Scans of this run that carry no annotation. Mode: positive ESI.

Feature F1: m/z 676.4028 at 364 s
strong (>30%): 676.4000
medium (5-30%): 133.0859 233.1900
weak (<5%): 89.0601 121.0653 144.0771 177.1124 277.2160 451.2292 632.8759

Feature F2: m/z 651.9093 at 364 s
strong (>30%): 89.0603 121.0650 133.0858 144.0770 177.1118 233.1899 277.2160 407.2036 451.2304 610.3596

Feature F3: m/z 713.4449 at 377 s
strong (>30%): 713.4452

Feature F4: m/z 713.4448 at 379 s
strong (>30%): 713.4450

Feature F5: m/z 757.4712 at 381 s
strong (>30%): 757.4712

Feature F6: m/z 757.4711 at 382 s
strong (>30%): 757.4713

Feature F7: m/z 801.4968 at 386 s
strong (>30%): 801.4979
weak (<5%): 133.0858

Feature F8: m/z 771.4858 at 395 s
strong (>30%): 771.4874
weak (<5%): 133.0876 399.2861 400.2928 768.4544 769.4705

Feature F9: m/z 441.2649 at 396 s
strong (>30%): 121.0655 441.2612
medium (5-30%): 133.0871 165.0934 177.1117 200.1042 233.1921 397.2411 438.2536 438.7581

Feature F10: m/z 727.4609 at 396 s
strong (>30%): 727.4609
weak (<5%): 725.4388

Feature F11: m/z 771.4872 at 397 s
strong (>30%): 771.4869
weak (<5%): 133.0867 399.2909 769.4690

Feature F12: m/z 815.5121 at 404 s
strong (>30%): 815.5120
weak (<5%): 133.0847 291.2327 292.2397 301.1171

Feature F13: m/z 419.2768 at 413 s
strong (>30%): 137.0602 419.2766
medium (5-30%): 207.1021
weak (<5%): 138.0634 151.0770 177.0912 217.1215 293.1371 340.2226 417.3365

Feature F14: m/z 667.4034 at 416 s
strong (>30%): 667.4029
weak (<5%): 87.0450 133.0877 472.3221 664.4503 665.4426

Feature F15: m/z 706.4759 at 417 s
strong (>30%): 87.0453 131.0688 133.0874 233.1911 278.2190 643.9924 706.4677
medium (5-30%): 277.2153

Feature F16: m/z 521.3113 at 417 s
strong (>30%): 521.3082
medium (5-30%): 184.0738 341.3044
weak (<5%): 519.3369

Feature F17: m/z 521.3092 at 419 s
strong (>30%): 184.0732 521.3096
medium (5-30%): 104.1079 341.3044
weak (<5%): 86.0947 124.9997 185.0756 199.0392 271.1118 447.2896

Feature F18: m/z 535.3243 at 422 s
strong (>30%): 535.3256
weak (<5%): 144.0805 169.0480 184.0716 197.0758 198.0901 285.1350 475.2946

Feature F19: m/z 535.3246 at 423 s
strong (>30%): 535.3246
weak (<5%): 95.0861 184.0732 197.0799 213.0719 423.1988 533.3487

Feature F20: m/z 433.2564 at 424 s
strong (>30%): 433.2558
medium (5-30%): 137.0600 151.0735 430.3238
weak (<5%): 81.0710 157.0016

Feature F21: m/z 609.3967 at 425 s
strong (>30%): 609.3963
medium (5-30%): 151.0764 607.3864 607.8835
weak (<5%): 165.0905 175.0758 217.0866 247.0987 498.3701

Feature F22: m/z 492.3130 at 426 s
strong (>30%): 474.3022 475.3078
medium (5-30%): 194.0275 234.0580 476.3018
weak (<5%): 456.2896 477.3100 489.2792

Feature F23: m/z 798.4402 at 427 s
strong (>30%): 798.4454
weak (<5%): 795.5034 796.5067

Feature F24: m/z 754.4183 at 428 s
strong (>30%): 754.4170
weak (<5%): 277.2151 549.3220 751.4658 752.4891

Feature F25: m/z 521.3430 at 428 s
strong (>30%): 184.0733 521.3433
medium (5-30%): 104.1072 341.3076 519.3311 519.8354
weak (<5%): 80.9475 125.0017 185.0779 506.3632

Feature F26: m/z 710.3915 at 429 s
strong (>30%): 710.3911
weak (<5%): 277.2201 651.4086 707.4490 708.4037

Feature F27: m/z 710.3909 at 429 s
strong (>30%): 710.3912
weak (<5%): 86.0005 128.9536 233.1879 277.2086 651.4124 652.3979 706.4537 707.4453 708.4516

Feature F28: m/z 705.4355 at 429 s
strong (>30%): 130.0328 174.0571 218.0843 233.1922 262.1097 277.2173 705.4340
medium (5-30%): 306.1407 321.2439 703.3664

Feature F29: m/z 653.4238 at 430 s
strong (>30%): 653.4244
medium (5-30%): 651.4060
weak (<5%): 465.2220

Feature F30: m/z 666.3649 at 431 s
strong (>30%): 666.3659
weak (<5%): 86.0078 132.0295 233.1925 277.2172 339.2988 490.3369 607.3790 663.4199 663.4685

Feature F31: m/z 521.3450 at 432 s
strong (>30%): 521.3459
medium (5-30%): 104.1068 184.0733 519.3335 519.8336

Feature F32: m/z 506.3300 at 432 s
strong (>30%): 488.3202 489.3233
medium (5-30%): 208.0432 490.3227
weak (<5%): 470.3085

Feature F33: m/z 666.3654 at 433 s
strong (>30%): 666.3644
medium (5-30%): 490.3391 663.4543
weak (<5%): 277.2203 491.3407 607.3903 664.3880 664.4615

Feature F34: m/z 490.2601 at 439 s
strong (>30%): 490.2597
medium (5-30%): 431.2762 474.3112 487.3557
weak (<5%): 152.0145 165.0905 317.2060 377.2693 378.1302 488.3653

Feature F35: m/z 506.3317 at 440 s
strong (>30%): 488.3181 489.3184
medium (5-30%): 104.1079 156.0759 184.0753 208.0412 243.1382 337.2086 387.1827 490.3223

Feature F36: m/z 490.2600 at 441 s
strong (>30%): 490.2610
medium (5-30%): 377.2690 431.2837 487.3622
weak (<5%): 194.0307 337.2071 377.1429 474.3110 488.3637

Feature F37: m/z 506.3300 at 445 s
strong (>30%): 208.0439 488.3204 489.3213
medium (5-30%): 80.9465 139.0391 209.0458 255.1181 393.1866 490.3262 504.3234

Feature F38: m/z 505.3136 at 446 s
strong (>30%): 505.3139
medium (5-30%): 488.3189 489.3212
weak (<5%): 127.0391 154.0654 208.0434 209.0429 375.1713 393.1880

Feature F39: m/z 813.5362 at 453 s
strong (>30%): 813.5339
weak (<5%): 133.0869 184.0755 194.1186

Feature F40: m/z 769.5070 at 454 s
strong (>30%): 769.5078
weak (<5%): 769.3262

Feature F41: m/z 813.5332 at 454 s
strong (>30%): 813.5343
weak (<5%): 184.0718 810.5654

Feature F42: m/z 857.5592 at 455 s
strong (>30%): 857.5592
weak (<5%): 89.0595 133.0862 854.5981 855.5842

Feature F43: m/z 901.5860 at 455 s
strong (>30%): 901.5872
weak (<5%): 133.0867 339.2889 897.6252 898.6169 899.4937

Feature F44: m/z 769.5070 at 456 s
strong (>30%): 769.5077
weak (<5%): 766.5408

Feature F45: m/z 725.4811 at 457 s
strong (>30%): 725.4815
weak (<5%): 722.5181

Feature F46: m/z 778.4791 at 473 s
strong (>30%): 778.4787
medium (5-30%): 133.0846
weak (<5%): 89.0600 497.2816 734.4453 734.9437 734.9930 735.4443

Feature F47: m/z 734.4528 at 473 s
strong (>30%): 734.4504
weak (<5%): 89.0597 133.0839 166.0915 177.1127 239.1086 283.1367 379.2828 732.4854

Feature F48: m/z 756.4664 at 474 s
strong (>30%): 756.4619
weak (<5%): 89.0603 133.0843 166.0895 177.1116 325.2104

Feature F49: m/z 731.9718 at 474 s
strong (>30%): 128.9523 133.0842 177.1118 199.0940 377.1432

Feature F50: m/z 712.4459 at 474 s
strong (>30%): 712.4363
medium (5-30%): 133.0854
weak (<5%): 89.0607 177.1140 325.2107 380.3023 709.4058

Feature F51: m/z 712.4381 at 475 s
strong (>30%): 712.4351
weak (<5%): 89.0603 133.0863 166.0909 177.1145 239.1076 551.2892 581.3734 709.4321 710.4528

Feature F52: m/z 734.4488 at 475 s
strong (>30%): 734.4487
weak (<5%): 131.0692 177.1117 199.0951 690.4141 691.4155

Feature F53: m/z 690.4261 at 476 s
strong (>30%): 690.4254
weak (<5%): 89.0609 133.0869 177.1127 221.1449 325.2082 687.4012 687.9318

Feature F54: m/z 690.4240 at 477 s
strong (>30%): 690.4232
weak (<5%): 89.0596 128.9536 133.0868 177.1140 221.1364 265.1215 519.2598 631.3210 687.9094

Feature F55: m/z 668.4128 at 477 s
strong (>30%): 668.4102
weak (<5%): 89.0601 133.0859 177.1140 213.0933 265.1228 419.2248 665.3992 665.9038

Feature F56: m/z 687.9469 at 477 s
strong (>30%): 144.0724 177.1128 233.1949 655.3809

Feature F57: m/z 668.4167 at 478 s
strong (>30%): 668.4164
weak (<5%): 89.0621 133.0870 177.1147 199.0959 239.1096 259.1155 315.1827 463.2571 665.4083

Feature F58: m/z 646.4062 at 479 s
strong (>30%): 646.4031
weak (<5%): 89.0615 133.0878 200.1021 213.0953 519.2712 643.3807 643.8997 644.0209

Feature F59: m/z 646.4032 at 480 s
strong (>30%): 646.4023
weak (<5%): 89.0617 133.0856 134.0906 239.1071 287.1520 419.2199 463.2559 519.2695 643.8972

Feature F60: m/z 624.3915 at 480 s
strong (>30%): 622.0341
medium (5-30%): 540.0113 624.3902
weak (<5%): 393.9751 475.9986 477.9933 558.0218

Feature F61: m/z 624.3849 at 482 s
strong (>30%): 622.0284
medium (5-30%): 540.0066 624.3831
weak (<5%): 393.9699 455.9876 475.9948 477.9908 558.0182

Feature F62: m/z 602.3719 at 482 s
strong (>30%): 602.3698
weak (<5%): 133.0844 239.1045 485.3640 486.3677 599.3650

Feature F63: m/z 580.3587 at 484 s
strong (>30%): 580.3571
weak (<5%): 577.3543

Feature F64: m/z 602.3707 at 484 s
strong (>30%): 602.3711
weak (<5%): 177.1162 196.8649 485.3635 558.0104

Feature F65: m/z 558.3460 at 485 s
strong (>30%): 558.3448
weak (<5%): 133.0878 199.0966

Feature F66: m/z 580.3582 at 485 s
strong (>30%): 580.3571

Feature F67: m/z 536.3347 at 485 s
strong (>30%): 536.3323
weak (<5%): 89.0613 239.1060 282.2821 311.2206 497.2962

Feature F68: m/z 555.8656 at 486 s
strong (>30%): 552.5518

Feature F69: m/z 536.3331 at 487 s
strong (>30%): 536.3302
medium (5-30%): 497.2796
weak (<5%): 282.2809

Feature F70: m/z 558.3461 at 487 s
strong (>30%): 558.3436

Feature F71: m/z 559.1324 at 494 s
strong (>30%): 301.2111 559.1306
medium (5-30%): 301.0616 302.2137 351.2257 355.0700 357.0596 358.0670 557.3227

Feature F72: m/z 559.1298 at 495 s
strong (>30%): 559.1301
medium (5-30%): 225.0538 301.2111 357.0695 557.2573
weak (<5%): 223.0621 269.0048 282.0555 355.0654 557.3342

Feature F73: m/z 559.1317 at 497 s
strong (>30%): 559.1323
medium (5-30%): 223.0645 357.0696 557.2533
weak (<5%): 225.0625 285.0146 301.0633 355.0670 358.0713 557.3298

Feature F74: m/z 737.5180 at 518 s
strong (>30%): 737.5178
medium (5-30%): 623.3513
weak (<5%): 128.9530 177.1103 733.9634 734.4612 734.9490

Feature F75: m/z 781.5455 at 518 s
strong (>30%): 781.5428
medium (5-30%): 89.0604
weak (<5%): 133.0859 177.1115

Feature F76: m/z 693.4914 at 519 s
strong (>30%): 693.4914
medium (5-30%): 690.4252 690.9233
weak (<5%): 133.0841 623.3517 691.4197 691.4587 691.5090 691.9222

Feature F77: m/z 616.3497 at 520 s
strong (>30%): 477.9900 540.0051 616.3419
medium (5-30%): 331.9526 393.9715 413.9761 415.9662 455.9924 475.9918 558.0200

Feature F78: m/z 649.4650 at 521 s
strong (>30%): 649.4658
medium (5-30%): 646.4001 646.9015 647.4072
weak (<5%): 133.0841 165.1635 264.2686 277.2175 279.0008 647.9046

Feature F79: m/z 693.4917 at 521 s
strong (>30%): 693.4921
medium (5-30%): 690.4211 690.9266
weak (<5%): 133.0851 637.8958 691.4269

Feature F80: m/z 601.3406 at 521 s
strong (>30%): 601.3387 601.6761

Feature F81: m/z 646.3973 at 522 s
strong (>30%): 646.3961
medium (5-30%): 128.9535 133.0854 137.0079 177.1119 277.2189 581.3764 585.4174

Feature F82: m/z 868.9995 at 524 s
strong (>30%): 868.9999
medium (5-30%): 117.0923 124.0812 233.1765 837.9991

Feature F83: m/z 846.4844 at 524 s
strong (>30%): 846.4845
weak (<5%): 133.0874 233.1918 277.2172 451.2319 755.4619 814.5040 843.5639 843.9923 844.5023

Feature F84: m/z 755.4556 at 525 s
strong (>30%): 755.4568
medium (5-30%): 133.0875 177.1115 637.3802 638.3716 752.4903 752.9939 753.4941

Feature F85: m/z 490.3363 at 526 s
strong (>30%): 472.3247 473.3279
medium (5-30%): 208.0428 474.3281
weak (<5%): 209.0475

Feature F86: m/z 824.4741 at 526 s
strong (>30%): 824.4736
medium (5-30%): 277.2156
weak (<5%): 89.0566 233.1924 637.3636 792.4957 792.9743 801.5027 821.9958 822.4931

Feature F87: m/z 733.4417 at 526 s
strong (>30%): 733.4413
medium (5-30%): 303.9229 438.3479 730.4778 730.9782 731.4768
weak (<5%): 117.0913 203.1191 277.2169

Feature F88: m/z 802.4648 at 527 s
strong (>30%): 802.4601
weak (<5%): 133.0858 233.1892 277.2163 637.3719 713.4513 757.4698 770.4600 799.9847 800.4847

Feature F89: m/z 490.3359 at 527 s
strong (>30%): 472.3253 473.3283
medium (5-30%): 208.0441 474.3274
weak (<5%): 209.0475 475.3327 490.3297

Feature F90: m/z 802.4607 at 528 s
strong (>30%): 802.4600
weak (<5%): 133.0862 233.1898 277.2180 537.3391 637.3719 770.4694 770.9776 799.9830 800.4801

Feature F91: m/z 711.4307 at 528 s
strong (>30%): 711.4299
medium (5-30%): 708.4661 708.9648 709.4595
weak (<5%): 103.0396 233.1879 277.2144 675.8793 709.1605

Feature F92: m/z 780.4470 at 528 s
strong (>30%): 780.4467
weak (<5%): 165.0905 233.1897 277.2169 637.3719 669.4208 713.4476 757.4705 777.9659 778.4641

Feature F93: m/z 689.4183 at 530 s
strong (>30%): 689.4182
weak (<5%): 133.0868 165.0909 233.1918 277.2165 333.1985 563.3627 686.4532 686.9550 687.4548

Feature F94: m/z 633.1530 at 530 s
strong (>30%): 633.1528
medium (5-30%): 224.0646 355.0680 357.0677
weak (<5%): 223.0641 267.0022 356.0717 358.0690 630.3682 630.8654

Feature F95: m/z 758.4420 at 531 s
strong (>30%): 758.4413
weak (<5%): 121.0659 233.1923 277.2180 549.3088 625.3941 713.4453 726.4620 726.9478 756.4599

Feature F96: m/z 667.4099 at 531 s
strong (>30%): 667.4094
medium (5-30%): 524.5112 664.4480
weak (<5%): 165.0869 233.1955 259.2056 277.2180 525.5116 664.9357 665.4454

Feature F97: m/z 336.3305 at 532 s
strong (>30%): 336.3293
medium (5-30%): 81.0672 84.0806 97.0993 121.0662 154.1227 184.8911 280.2690

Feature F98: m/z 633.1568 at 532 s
strong (>30%): 633.1576
medium (5-30%): 89.0612 149.0453 165.0940 233.1922 277.2187 356.0781 357.0699 358.0706 630.3729

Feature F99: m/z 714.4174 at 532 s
strong (>30%): 714.4174
weak (<5%): 121.0662 233.1944 277.2209 451.2384 625.3964 669.4297 670.4320 682.4357 682.9362

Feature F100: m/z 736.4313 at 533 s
strong (>30%): 736.4312
weak (<5%): 133.0877 233.1929 277.2184 669.4269 670.4241 704.4448 704.9510 713.4573 714.4544

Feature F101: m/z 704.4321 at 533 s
strong (>30%): 704.4313
weak (<5%): 165.0922 233.1917 277.2203 363.1842 623.3815 669.4227 670.4338 701.9492 702.4568

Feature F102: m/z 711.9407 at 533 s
strong (>30%): 147.0827 165.0932 233.1932 277.2192 625.4015 669.4303 670.4286 682.4332 682.9332 711.9406

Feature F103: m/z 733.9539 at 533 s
strong (>30%): 133.0875 147.0817 233.1935 277.2182 552.5098 692.4022 692.9090 713.4561 733.9456
medium (5-30%): 704.4466

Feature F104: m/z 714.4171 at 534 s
strong (>30%): 714.4167
weak (<5%): 233.1931 277.2212 505.2896 625.3997 669.4343 670.4373 682.4292 682.9375 712.4400

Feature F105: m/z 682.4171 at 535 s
strong (>30%): 682.4163
medium (5-30%): 233.1928 625.4002 669.4182
weak (<5%): 89.0607 133.0871 147.0836 277.2236 353.2910 670.4240

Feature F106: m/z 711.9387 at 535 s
strong (>30%): 147.0818 233.1945 277.2202 581.3719 625.4001 669.4288 670.3930 670.4257 682.4222 682.9362

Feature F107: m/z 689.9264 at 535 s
strong (>30%): 121.0661 133.0899 233.1940 277.2208 581.3726 625.4019 660.4175 660.9207 669.4244 670.4363

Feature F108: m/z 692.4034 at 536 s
strong (>30%): 692.4039
weak (<5%): 121.0670 233.1939 277.2198 537.3513 625.4001 660.4139 660.9232 669.4272 670.4303

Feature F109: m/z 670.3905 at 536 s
strong (>30%): 670.3897
weak (<5%): 233.1924 277.2206 493.3246 537.3483 581.3726 625.4012 626.4050 638.4066 667.9150

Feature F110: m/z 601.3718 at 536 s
strong (>30%): 601.3721
weak (<5%): 121.0685 177.1159 233.1925 277.2173 359.2252 598.4186 598.8986 599.4330

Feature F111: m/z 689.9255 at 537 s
strong (>30%): 133.0897 233.1930 234.1968 277.2206 625.3974 648.8753 660.4161 660.9273 669.4367 670.4351

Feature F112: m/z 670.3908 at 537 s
strong (>30%): 670.3900
weak (<5%): 121.0665 233.1943 277.2198 493.3225 537.3448 581.3770 625.4014 638.4047 638.9058

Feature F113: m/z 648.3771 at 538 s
strong (>30%): 648.3762
weak (<5%): 233.1949 277.2193 493.3198 537.3499 581.3735 616.3965 616.8931 625.3992 626.4030

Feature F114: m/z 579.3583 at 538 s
strong (>30%): 579.3580
weak (<5%): 121.0671 233.1988 277.2226 576.3972

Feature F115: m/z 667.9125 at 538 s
strong (>30%): 121.0658 233.1919 240.2728 277.2205 524.5110 537.3499 599.4338 625.4022 638.4113 638.9153

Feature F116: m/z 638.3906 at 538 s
strong (>30%): 638.3920
medium (5-30%): 233.1928 625.3958 636.1576
weak (<5%): 80.9503 277.2298 451.2414 499.2845 538.3404 599.4310

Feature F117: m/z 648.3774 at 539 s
strong (>30%): 648.3768
weak (<5%): 121.0667 233.1935 277.2216 493.3248 537.3483 581.3724 616.3891 625.4012 626.3964

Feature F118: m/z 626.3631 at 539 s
strong (>30%): 626.3628
medium (5-30%): 623.0401
weak (<5%): 233.1944 277.2210 449.2949 493.3216 537.3507 541.0198 581.3760 624.0428

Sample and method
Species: Homo sapiens
Acquired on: maXis
Preparation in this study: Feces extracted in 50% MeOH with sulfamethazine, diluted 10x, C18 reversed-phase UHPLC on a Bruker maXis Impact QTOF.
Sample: treatment: with buffer; method: C18 RP-UHPLC, Bruker maXis Impact; clinical group: HIV infection with opioid and methamphetamine addiction; material: feces; extract: 50% methanol
Data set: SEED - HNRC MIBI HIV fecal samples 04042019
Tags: CMI, SEED, HIV, fecal, Human
